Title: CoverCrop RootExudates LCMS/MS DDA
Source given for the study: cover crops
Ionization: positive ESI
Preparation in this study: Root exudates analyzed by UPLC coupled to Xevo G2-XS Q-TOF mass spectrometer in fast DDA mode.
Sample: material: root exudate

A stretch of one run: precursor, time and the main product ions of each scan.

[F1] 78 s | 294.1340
108.071 (57)
114.052 (110)
119.048 (171)
120.053 (109)
120.057 (88)
127.104 (81)
129.119 (106)
130.115 (96)
147.045 (761)
148.038 (211)
148.050 (1000)
152.050 (75)
170.118 (59)
212.056 (57)

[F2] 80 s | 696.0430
215.055 (111)
247.080 (52)
401.976 (70)
432.186 (87)
460.999 (58)
480.010 (64)
503.995 (1000)
504.976 (58)
504.996 (358)
505.015 (76)
505.077 (131)
515.965 (61)
621.017 (67)
651.259 (73)

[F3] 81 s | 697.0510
100.121 (105)
204.086 (65)
467.029 (60)
483.002 (65)
489.021 (71)
504.001 (65)
504.993 (1000)
505.988 (125)
506.070 (65)
562.139 (65)
602.995 (71)
621.005 (77)
679.026 (156)
679.052 (68)

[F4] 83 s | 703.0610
329.948 (63)
481.040 (78)
488.992 (65)
489.020 (265)
489.038 (222)
490.029 (95)
511.011 (195)
511.038 (273)
587.927 (63)
592.991 (98)
609.393 (115)
628.023 (70)
683.073 (238)
703.065 (1000)

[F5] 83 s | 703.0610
237.041 (230)
274.995 (165)
471.044 (146)
489.024 (705)
490.021 (180)
490.037 (230)
504.061 (185)
510.022 (457)
511.013 (1000)
511.027 (414)
528.965 (136)
573.969 (141)
685.067 (462)
686.058 (219)

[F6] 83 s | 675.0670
234.043 (133)
290.956 (47)
361.802 (66)
429.068 (47)
465.008 (67)
466.019 (47)
473.080 (111)
482.523 (47)
483.015 (1000)
483.039 (337)
483.074 (96)
484.026 (154)
630.964 (75)
631.105 (60)

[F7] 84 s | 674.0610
237.047 (50)
290.959 (129)
290.969 (101)
352.128 (75)
374.100 (42)
461.032 (38)
464.016 (89)
482.007 (1000)
482.032 (299)
482.998 (226)
483.021 (844)
484.026 (73)
489.023 (40)
582.942 (40)

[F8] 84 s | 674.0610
215.060 (45)
216.059 (36)
285.063 (39)
290.953 (69)
307.948 (36)
463.996 (125)
464.998 (46)
465.012 (58)
480.977 (61)
482.002 (299)
482.015 (813)
483.017 (1000)
483.079 (49)
484.010 (46)

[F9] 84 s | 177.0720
80.047 (138)
115.055 (524)
117.048 (96)
117.059 (334)
117.065 (90)
121.067 (130)
132.044 (837)
132.082 (588)
133.091 (209)
142.067 (1000)
145.082 (94)
157.086 (102)
160.073 (253)
160.083 (172)

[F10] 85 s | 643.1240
204.089 (73)
237.032 (219)
259.019 (1000)
433.061 (218)
433.073 (81)
451.060 (410)
451.079 (763)
452.058 (110)
452.084 (290)
452.153 (101)
453.047 (80)
510.192 (64)
551.874 (62)
607.841 (62)

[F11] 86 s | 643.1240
215.058 (54)
237.033 (137)
241.007 (48)
259.013 (359)
259.027 (100)
274.978 (44)
394.261 (38)
433.054 (87)
451.076 (1000)
452.047 (55)
452.065 (167)
516.064 (44)
540.149 (41)
557.964 (48)

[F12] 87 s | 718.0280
237.046 (154)
339.234 (76)
473.064 (109)
489.047 (64)
489.990 (62)
503.979 (115)
503.999 (101)
525.970 (1000)
526.021 (70)
526.923 (140)
526.982 (896)
545.951 (87)
643.000 (129)
700.023 (64)

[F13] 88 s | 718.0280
215.051 (129)
253.013 (67)
473.084 (70)
503.996 (227)
504.034 (62)
525.109 (70)
525.962 (569)
525.983 (1000)
526.959 (115)
526.984 (855)
544.867 (70)
642.990 (79)
701.015 (70)
701.049 (230)

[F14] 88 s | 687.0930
215.053 (32)
216.056 (21)
473.064 (20)
475.033 (27)
475.047 (25)
495.040 (1000)
495.057 (289)
496.044 (202)
497.022 (35)

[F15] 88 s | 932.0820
215.049 (56)
215.060 (107)
402.138 (115)
525.981 (101)
728.527 (84)
740.023 (1000)
740.326 (79)
741.027 (426)
741.064 (141)
742.010 (62)
834.061 (65)
836.538 (101)
915.388 (95)
932.075 (93)

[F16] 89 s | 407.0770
118.085 (138)
127.097 (245)
129.042 (81)
141.107 (102)
171.049 (97)
171.065 (131)
172.050 (126)
215.031 (161)
215.045 (521)
216.035 (193)
254.158 (102)
255.131 (120)
259.006 (75)
273.135 (1000)

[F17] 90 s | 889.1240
231.019 (53)
255.079 (53)
503.013 (76)
504.998 (111)
518.045 (85)
529.075 (59)
561.127 (79)
603.005 (53)
672.742 (53)
679.018 (59)
697.059 (1000)
698.049 (111)
698.080 (111)
794.560 (97)

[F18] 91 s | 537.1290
100.109 (210)
201.989 (269)
201.998 (541)
203.000 (500)
245.980 (456)
245.992 (253)
246.990 (1000)
271.998 (286)
315.988 (417)
345.096 (176)
376.041 (394)
420.029 (181)
420.044 (138)
421.035 (206)

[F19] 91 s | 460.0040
166.942 (39)
180.988 (86)
180.998 (110)
215.051 (624)
215.065 (97)
216.048 (36)
223.975 (197)
224.984 (76)
267.967 (34)
267.981 (75)
268.972 (1000)
268.984 (234)
301.001 (35)
425.015 (102)

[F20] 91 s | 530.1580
100.114 (83)
134.051 (69)
168.978 (61)
215.049 (158)
215.059 (141)
313.010 (61)
372.127 (77)
413.061 (1000)
414.063 (63)
431.084 (73)
432.155 (71)
445.038 (152)
503.069 (79)
513.267 (67)

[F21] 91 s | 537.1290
201.994 (462)
202.003 (624)
202.996 (300)
244.008 (482)
245.985 (1000)
246.989 (965)
247.003 (262)
260.000 (325)
283.032 (318)
315.984 (270)
315.998 (260)
376.046 (418)
420.031 (870)
421.032 (309)

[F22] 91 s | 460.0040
100.112 (40)
165.936 (50)
180.991 (45)
180.999 (48)
215.052 (774)
223.976 (207)
224.985 (63)
267.974 (120)
268.972 (1000)
269.970 (48)
269.986 (43)
355.982 (39)
366.968 (53)
425.010 (73)

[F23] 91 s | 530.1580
197.044 (51)
215.055 (257)
257.031 (90)
298.032 (48)
339.021 (133)
339.098 (51)
380.962 (53)
413.065 (1000)
414.038 (63)
414.069 (115)
414.130 (65)
431.066 (96)
431.079 (77)
432.047 (93)

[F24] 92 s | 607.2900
134.046 (77)
235.053 (150)
275.068 (118)
275.975 (65)
353.082 (68)
373.071 (71)
373.091 (85)
391.083 (1000)
391.105 (108)
392.081 (160)
473.923 (88)
479.993 (71)
488.015 (100)
496.203 (74)

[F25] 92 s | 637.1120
369.010 (104)
369.024 (84)
421.052 (58)
427.043 (123)
427.057 (271)
439.063 (58)
445.037 (161)
445.063 (1000)
448.066 (104)
482.184 (86)
519.963 (104)
551.000 (70)
591.080 (86)
592.040 (58)

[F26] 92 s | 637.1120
252.997 (107)
346.096 (83)
376.035 (125)
420.029 (131)
423.085 (131)
427.037 (146)
427.061 (125)
445.035 (110)
445.057 (672)
445.073 (1000)
446.054 (247)
487.899 (89)
524.880 (83)
573.911 (110)

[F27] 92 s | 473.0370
219.023 (91)
237.035 (563)
237.046 (162)
241.005 (46)
259.016 (1000)
259.032 (139)
281.000 (172)
298.954 (62)
299.020 (57)
353.020 (104)
397.017 (56)
455.044 (235)
455.077 (51)
456.045 (43)

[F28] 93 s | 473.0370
160.981 (28)
182.962 (30)
219.025 (36)
237.035 (586)
241.013 (28)
259.016 (1000)
260.011 (61)
281.002 (136)
282.004 (42)
397.011 (53)
455.043 (221)
455.062 (70)
456.039 (32)
456.056 (30)

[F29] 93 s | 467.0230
253.001 (175)
253.015 (141)
274.984 (1000)
275.993 (64)
276.054 (27)
276.981 (30)
292.985 (46)
347.014 (38)
351.041 (28)
384.760 (31)
431.011 (32)
449.037 (716)
450.038 (158)
451.037 (34)

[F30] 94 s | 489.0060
215.073 (50)
219.028 (48)
237.042 (65)
253.011 (102)
259.018 (134)
274.981 (109)
274.994 (163)
340.992 (40)
384.983 (60)
412.970 (116)
412.990 (137)
471.020 (1000)
472.008 (56)
472.029 (40)

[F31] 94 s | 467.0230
253.006 (144)
253.021 (62)
274.987 (1000)
275.003 (144)
275.988 (75)
347.007 (82)
351.031 (35)
369.018 (39)
390.992 (68)
408.091 (50)
431.007 (33)
449.036 (462)
449.063 (50)
450.031 (70)

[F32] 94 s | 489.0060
253.007 (96)
253.020 (52)
253.083 (44)
274.991 (309)
304.108 (56)
326.948 (69)
341.992 (49)
368.986 (130)
384.972 (59)
384.986 (91)
412.977 (117)
430.083 (113)
471.022 (1000)
472.023 (141)

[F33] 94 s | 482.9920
165.939 (273)
219.023 (98)
223.972 (120)
237.024 (82)
237.031 (249)
268.971 (101)
272.978 (88)
290.956 (1000)
291.955 (284)
292.077 (67)
292.960 (118)
419.001 (97)
465.003 (243)
466.015 (62)

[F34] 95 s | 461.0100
114.979 (92)
168.925 (71)
180.988 (92)
181.000 (74)
215.040 (105)
215.047 (191)
215.057 (326)
216.063 (158)
219.028 (99)
262.171 (72)
268.971 (1000)
268.982 (228)
321.831 (98)
425.011 (136)

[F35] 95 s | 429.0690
160.983 (32)
219.026 (260)
220.026 (26)
237.033 (1000)
237.044 (227)
238.040 (46)

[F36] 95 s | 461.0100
100.116 (237)
171.153 (128)
173.143 (91)
180.995 (171)
210.930 (67)
215.055 (136)
259.018 (149)
268.055 (67)
268.970 (1000)
269.986 (69)
294.029 (91)
303.866 (67)
341.001 (72)
450.964 (96)

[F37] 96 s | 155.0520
72.944 (74)
79.057 (55)
95.062 (57)
112.037 (102)
120.006 (57)
121.052 (43)
123.057 (1000)
124.060 (165)
137.064 (48)
138.087 (57)

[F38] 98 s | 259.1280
60.046 (87)
88.042 (84)
98.097 (151)
112.081 (61)
112.113 (413)
126.985 (166)
130.056 (113)
138.053 (64)
168.082 (73)
172.134 (76)
196.098 (73)
200.068 (1000)
214.109 (64)
242.116 (84)

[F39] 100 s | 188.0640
81.075 (116)
96.047 (116)
128.052 (153)
130.066 (129)
145.067 (118)
146.048 (128)
146.061 (1000)
147.060 (113)
158.050 (212)
159.061 (141)
159.072 (436)
159.095 (96)
170.062 (139)
173.070 (446)

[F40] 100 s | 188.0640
81.071 (282)
118.065 (190)
128.053 (204)
132.085 (218)
142.066 (195)
143.077 (204)
144.086 (137)
145.086 (154)
146.058 (1000)
156.049 (304)
159.065 (331)
159.076 (208)
160.081 (164)
173.067 (232)

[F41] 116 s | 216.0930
55.055 (105)
70.029 (201)
74.024 (929)
83.086 (538)
88.039 (1000)
116.035 (169)
116.044 (29)
134.042 (72)
134.048 (75)
156.102 (27)
156.110 (35)

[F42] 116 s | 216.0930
55.055 (148)
70.030 (146)
74.025 (996)
83.086 (517)
84.092 (34)
88.040 (1000)
89.041 (23)
116.034 (270)
117.043 (28)
134.045 (168)
156.105 (51)
170.121 (39)

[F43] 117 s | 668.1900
112.110 (85)
145.061 (127)
263.062 (164)
344.089 (143)
405.011 (56)
425.115 (278)
441.424 (58)
446.124 (79)
470.109 (180)
497.127 (74)
506.135 (111)
587.194 (219)
615.046 (58)
668.197 (1000)

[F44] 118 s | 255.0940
83.069 (252)
85.052 (195)
128.057 (192)
137.111 (88)
156.068 (150)
162.071 (76)
192.139 (110)
197.134 (113)
213.103 (1000)
213.124 (153)
214.108 (211)
222.102 (108)
237.145 (207)
238.089 (175)

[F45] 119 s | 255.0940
81.038 (74)
99.089 (59)
130.064 (59)
151.926 (69)
152.098 (71)
157.062 (63)
169.015 (128)
169.079 (88)
173.091 (86)
190.059 (90)
197.120 (99)
213.106 (1000)
214.112 (76)
238.147 (80)

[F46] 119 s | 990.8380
216.123 (88)
649.222 (73)
792.170 (197)
792.228 (69)
808.623 (66)
827.093 (113)
852.676 (66)
913.101 (88)
990.840 (1000)

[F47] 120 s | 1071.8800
176.105 (971)
256.084 (829)
482.033 (1000)
741.938 (543)
835.050 (600)
867.032 (571)
932.623 (886)
972.161 (771)
1017.020 (543)

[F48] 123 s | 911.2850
163.064 (256)
214.094 (71)
217.134 (112)
238.112 (71)
325.106 (61)
370.090 (68)
658.140 (117)
752.060 (49)
754.018 (88)
774.565 (49)
829.086 (73)
833.237 (54)
902.267 (112)
911.278 (1000)

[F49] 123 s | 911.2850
85.026 (37)
127.041 (54)
527.137 (44)
546.624 (40)
597.194 (44)
703.174 (48)
750.231 (48)
754.035 (46)
755.582 (69)
781.333 (69)
807.632 (40)
828.311 (42)
862.651 (44)
911.276 (1000)

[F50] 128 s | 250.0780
96.042 (128)
109.081 (97)
122.025 (356)
124.048 (116)
125.079 (121)
133.094 (133)
147.042 (142)
150.017 (193)
152.075 (230)
166.019 (171)
168.025 (516)
168.036 (1000)
169.034 (190)
218.068 (93)

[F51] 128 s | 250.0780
83.087 (56)
93.054 (50)
115.056 (97)
122.021 (160)
122.030 (103)
124.042 (121)
136.062 (75)
145.069 (76)
146.084 (75)
147.039 (79)
147.046 (94)
147.052 (66)
168.030 (1000)
190.073 (50)

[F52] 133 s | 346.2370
79.058 (144)
112.110 (155)
113.070 (124)
113.123 (108)
129.137 (88)
198.146 (106)
199.107 (111)
199.157 (93)
214.149 (111)
234.094 (137)
258.171 (1000)
260.072 (92)
316.110 (90)
329.248 (157)

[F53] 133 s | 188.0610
70.065 (79)
74.058 (123)
103.060 (84)
106.052 (58)
112.077 (1000)
112.087 (134)
115.036 (104)
117.057 (127)
118.070 (70)
143.056 (70)
143.072 (209)
143.082 (133)
144.081 (151)
146.069 (72)

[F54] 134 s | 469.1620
116.076 (84)
157.112 (109)
181.072 (84)
246.139 (187)
254.033 (104)
254.069 (1000)
255.087 (147)
259.146 (257)
305.153 (320)
341.151 (150)
349.144 (193)
409.168 (156)
433.157 (141)
451.153 (115)

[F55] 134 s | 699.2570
216.124 (1000)
217.132 (83)
217.141 (49)
268.089 (50)
306.181 (71)
350.181 (71)
369.132 (59)
394.161 (247)
439.156 (54)
484.162 (105)
485.151 (98)
485.174 (236)
486.188 (46)
653.255 (47)

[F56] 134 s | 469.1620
152.039 (117)
210.078 (88)
227.122 (106)
254.070 (1000)
259.151 (255)
279.142 (90)
282.903 (152)
321.174 (117)
325.143 (106)
349.138 (207)
382.150 (149)
409.138 (85)
409.163 (250)
424.144 (173)

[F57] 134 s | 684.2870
216.125 (44)
237.050 (21)
350.134 (21)
370.083 (34)
392.080 (25)
409.163 (150)
409.192 (41)
469.188 (1000)
470.185 (140)
470.211 (122)
587.068 (21)

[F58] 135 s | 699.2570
156.105 (87)
172.129 (66)
216.128 (1000)
217.126 (230)
217.136 (53)
268.099 (65)
394.154 (377)
421.127 (56)
424.153 (79)
484.140 (72)
484.171 (166)
485.163 (117)
681.107 (58)
683.295 (65)

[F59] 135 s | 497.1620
112.116 (36)
206.121 (169)
207.117 (48)
223.011 (35)
260.087 (185)
282.070 (1000)
282.998 (35)
283.064 (103)
283.076 (116)
335.105 (44)
351.171 (50)
400.246 (53)
437.160 (116)
438.155 (75)

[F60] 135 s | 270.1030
91.054 (1000)
109.037 (223)
112.114 (114)
114.074 (106)
128.077 (111)
135.110 (181)
139.074 (114)
142.049 (137)
149.023 (179)
149.032 (123)
165.022 (127)
179.102 (179)
224.094 (109)
229.095 (189)

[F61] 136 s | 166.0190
65.040 (151)
77.039 (155)
84.959 (1000)
84.965 (512)
91.059 (106)
103.052 (85)
105.075 (128)
120.044 (191)
120.082 (102)
121.039 (88)
121.066 (92)
133.098 (116)
148.043 (96)
149.122 (171)

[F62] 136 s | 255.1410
69.045 (108)
69.049 (112)
82.069 (43)
83.047 (62)
101.030 (91)
108.058 (81)
125.021 (68)
127.053 (85)
151.122 (80)
156.065 (49)
177.110 (79)
195.089 (58)
213.103 (1000)
220.093 (49)

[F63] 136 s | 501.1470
214.119 (244)
231.077 (331)
231.156 (229)
298.085 (347)
298.106 (213)
322.135 (307)
327.007 (426)
329.276 (221)
389.081 (221)
429.138 (489)
429.154 (1000)
429.178 (213)
430.158 (378)
484.124 (213)

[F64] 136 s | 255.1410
110.051 (122)
112.039 (97)
124.115 (181)
127.052 (94)
137.068 (107)
150.094 (160)
160.076 (94)
172.101 (92)
178.088 (130)
180.101 (92)
186.065 (115)
195.098 (257)
213.103 (1000)
214.098 (102)

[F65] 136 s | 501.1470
129.100 (106)
198.084 (145)
207.124 (127)
226.066 (291)
226.072 (107)
234.086 (95)
272.066 (95)
286.180 (85)
298.091 (226)
342.069 (187)
411.136 (148)
429.143 (343)
429.156 (1000)
456.126 (272)

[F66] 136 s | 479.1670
138.051 (255)
138.060 (1000)
140.071 (92)
144.064 (167)
144.072 (122)
164.044 (80)
168.069 (242)
186.077 (245)
204.083 (506)
236.076 (160)
288.050 (92)
301.127 (112)
439.090 (76)
444.165 (115)

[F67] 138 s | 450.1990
69.072 (67)
90.057 (55)
172.133 (1000)
173.041 (73)
190.974 (53)
192.992 (57)
237.126 (53)
246.034 (71)
249.086 (63)
260.977 (57)
279.097 (501)
323.066 (112)
350.154 (116)
351.157 (75)

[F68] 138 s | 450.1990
172.134 (1000)
209.103 (91)
213.161 (70)
232.053 (70)
234.009 (91)
277.103 (70)
277.134 (72)
279.091 (97)
290.104 (70)
313.023 (91)
322.171 (97)
333.000 (75)
346.815 (97)
354.172 (164)

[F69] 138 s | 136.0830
79.056 (47)
80.059 (41)
103.052 (26)
119.035 (26)
120.083 (104)
121.090 (1000)
122.038 (30)
122.094 (59)

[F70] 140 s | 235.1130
72.083 (21)
91.053 (115)
91.062 (23)
105.037 (22)
119.051 (712)
120.052 (31)
138.056 (21)
138.065 (30)
147.046 (1000)
148.051 (149)
154.052 (39)

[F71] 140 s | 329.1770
86.062 (193)
112.116 (154)
127.095 (148)
162.129 (160)
184.093 (251)
202.105 (696)
212.091 (226)
229.110 (196)
229.122 (1000)
247.096 (341)
249.185 (271)
311.193 (503)
312.203 (271)
329.174 (154)

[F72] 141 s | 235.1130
72.080 (21)
72.086 (39)
91.055 (160)
91.064 (23)
119.050 (634)
120.054 (32)
138.063 (29)
146.065 (21)
147.045 (1000)
148.049 (58)

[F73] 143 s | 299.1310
96.047 (117)
112.117 (165)
112.123 (151)
119.093 (167)
124.037 (393)
124.043 (500)
125.072 (121)
153.068 (186)
154.049 (161)
170.044 (1000)
171.051 (172)
171.074 (503)
171.083 (236)
217.083 (162)

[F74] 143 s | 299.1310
83.089 (141)
96.052 (208)
98.062 (99)
98.980 (108)
110.067 (97)
112.112 (115)
124.041 (437)
153.074 (141)
170.047 (1000)
171.056 (130)
171.078 (388)
199.077 (120)
217.084 (386)
217.097 (89)

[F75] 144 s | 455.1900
127.105 (156)
147.050 (571)
216.102 (141)
270.187 (135)
275.168 (123)
276.152 (158)
293.155 (546)
293.165 (1000)
294.162 (316)
296.158 (123)
317.173 (120)
348.958 (159)
352.196 (114)
437.197 (129)

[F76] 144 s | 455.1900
112.050 (111)
112.057 (136)
147.045 (311)
184.071 (108)
212.067 (119)
233.126 (139)
233.137 (122)
259.110 (111)
261.153 (136)
275.154 (332)
293.157 (714)
293.169 (1000)
294.182 (161)
392.163 (125)

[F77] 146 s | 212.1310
70.062 (216)
82.065 (318)
82.070 (259)
83.068 (133)
94.067 (854)
95.063 (136)
108.089 (214)
112.080 (1000)
113.027 (160)
119.053 (152)
130.088 (208)
131.085 (139)
195.095 (197)
195.172 (136)

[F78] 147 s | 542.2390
122.023 (46)
168.030 (307)
168.042 (60)
249.128 (72)
250.110 (1000)
251.109 (123)
251.131 (34)
252.121 (71)
257.167 (58)
267.121 (44)
293.160 (161)
294.168 (45)
294.187 (64)
300.134 (44)

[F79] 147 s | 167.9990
78.033 (114)
78.040 (59)
79.040 (20)
80.049 (56)
80.057 (43)
84.958 (22)
122.025 (1000)
123.027 (71)
124.040 (124)
137.071 (53)
151.088 (51)

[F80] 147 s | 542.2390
168.025 (39)
168.036 (50)
187.163 (46)
237.135 (43)
249.119 (32)
250.110 (1000)
250.141 (43)
251.109 (109)
251.123 (47)
293.162 (250)
293.173 (87)
294.173 (37)
311.070 (39)
383.141 (65)

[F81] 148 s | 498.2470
124.042 (159)
206.118 (1000)
207.113 (30)
207.124 (135)
208.122 (34)
275.151 (28)
293.164 (91)

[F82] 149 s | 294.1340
83.090 (54)
88.076 (64)
112.081 (52)
119.050 (74)
120.051 (135)
121.023 (48)
128.102 (47)
130.098 (95)
130.116 (90)
147.046 (507)
148.049 (1000)
150.059 (88)
190.992 (44)
223.122 (54)

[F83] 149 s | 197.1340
70.031 (129)
83.072 (124)
83.087 (137)
86.058 (512)
86.065 (369)
86.070 (150)
98.063 (132)
108.049 (101)
112.111 (651)
113.121 (142)
115.087 (1000)
118.069 (103)
138.124 (252)
168.083 (108)

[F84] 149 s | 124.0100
53.038 (32)
77.036 (71)
77.044 (70)
78.035 (1000)
80.049 (681)
80.055 (316)
81.057 (78)
81.065 (49)
83.061 (36)
96.044 (146)
96.052 (114)
106.033 (35)
106.065 (75)
107.074 (70)

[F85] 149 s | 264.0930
108.047 (110)
129.072 (282)
138.057 (229)
145.029 (155)
157.107 (123)
164.038 (246)
164.075 (135)
165.078 (540)
167.087 (1000)
182.040 (238)
182.053 (360)
204.137 (130)
211.077 (251)
211.088 (133)

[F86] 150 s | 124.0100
53.040 (98)
67.044 (38)
68.052 (39)
78.033 (1000)
79.041 (63)
79.046 (104)
80.049 (828)
80.055 (329)
81.053 (148)
81.073 (47)
96.043 (226)
97.025 (36)
110.034 (41)
122.028 (56)

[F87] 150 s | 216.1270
70.066 (59)
83.083 (173)
88.040 (40)
95.085 (44)
112.113 (1000)
113.116 (47)
115.052 (43)
123.049 (35)
148.052 (35)
156.067 (53)
160.077 (143)
170.064 (40)
188.096 (33)
190.094 (41)

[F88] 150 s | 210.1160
67.043 (61)
81.077 (64)
82.063 (343)
82.069 (606)
86.067 (70)
111.063 (109)
112.082 (74)
118.050 (92)
127.060 (255)
128.071 (1000)
128.081 (157)
149.021 (120)
151.014 (92)
164.109 (174)

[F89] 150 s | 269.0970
112.114 (119)
127.070 (114)
135.053 (215)
135.060 (135)
135.067 (195)
149.024 (195)
149.032 (114)
181.047 (124)
183.149 (126)
198.081 (635)
199.092 (242)
211.148 (151)
241.097 (1000)
242.106 (119)

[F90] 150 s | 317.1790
94.075 (82)
107.115 (106)
112.112 (1000)
148.044 (151)
150.091 (96)
155.009 (139)
189.138 (94)
200.105 (171)
217.133 (182)
231.125 (102)
235.141 (88)
235.150 (190)
260.149 (82)
300.020 (257)

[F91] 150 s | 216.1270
72.080 (53)
81.069 (114)
83.084 (238)
83.091 (288)
93.035 (45)
96.076 (53)
98.097 (94)
104.057 (45)
107.087 (64)
112.110 (1000)
112.116 (527)
116.070 (49)
138.055 (63)
158.092 (70)
